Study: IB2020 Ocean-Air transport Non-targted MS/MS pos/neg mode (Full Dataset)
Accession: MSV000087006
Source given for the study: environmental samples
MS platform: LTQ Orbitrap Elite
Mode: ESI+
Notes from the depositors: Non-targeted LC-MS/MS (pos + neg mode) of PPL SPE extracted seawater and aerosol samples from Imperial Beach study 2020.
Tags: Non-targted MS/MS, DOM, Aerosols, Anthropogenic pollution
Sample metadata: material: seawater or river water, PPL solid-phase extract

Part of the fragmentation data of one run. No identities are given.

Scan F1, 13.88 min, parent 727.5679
strong (>30%): 727.5717
weak (<5%): 53.9968 89.9335 91.9847 112.9693 115.1439 175.2211 191.1197 283.7365 310.0220 387.0107 424.1864 456.9305 504.6772 552.1536 614.4148 632.2771 701.0063

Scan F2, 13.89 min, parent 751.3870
strong (>30%): 751.3838
weak (<5%): 86.9500 100.9335 124.0318 124.0394 134.9022 263.9884 291.9658 343.1220 468.2928 502.0197 528.6183 532.0866 597.5669 631.4362 672.8539

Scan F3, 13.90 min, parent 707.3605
strong (>30%): 707.3580
weak (<5%): 53.9557 56.9522 93.9478 147.1525 150.1668 150.9871 156.1300 182.8326 280.9931 287.6921 371.8176 580.3554 587.4004 598.8938 627.8347 631.5761 645.9536

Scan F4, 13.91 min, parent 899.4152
strong (>30%): 555.2166 603.2173 831.4237
medium (5-30%): 270.9842 273.1767 321.1776 345.0193
weak (<5%): 59.9572 88.0627 149.9887 191.9047 217.0857 232.9460 279.2157 329.0260 416.7709 466.8089 632.0621

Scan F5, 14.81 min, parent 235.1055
strong (>30%): 151.0382 235.1046
medium (5-30%): 111.0529 179.1059
weak (<5%): 147.0791 147.1156 161.0953 161.1317 175.0744 175.1105 188.9584 189.0894 189.1268 193.1211 207.0535 207.1007 217.0844 217.1204

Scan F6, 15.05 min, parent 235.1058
strong (>30%): 151.0381 235.1057
medium (5-30%): 111.0528 179.1061 217.1212
weak (<5%): 147.0798 147.1169 161.0953 161.1324 175.0754 175.1118 175.1489 189.0906 189.1265 193.0858 193.1220 207.1010 217.0847

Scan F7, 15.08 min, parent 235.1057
strong (>30%): 151.0382 235.1060
medium (5-30%): 111.0529 179.1063
weak (<5%): 151.0749 161.0963 175.0750 175.1118 175.1470 177.0907 189.0907 189.1268 193.0851 193.1224 203.0694 207.1014 217.0852 217.1216
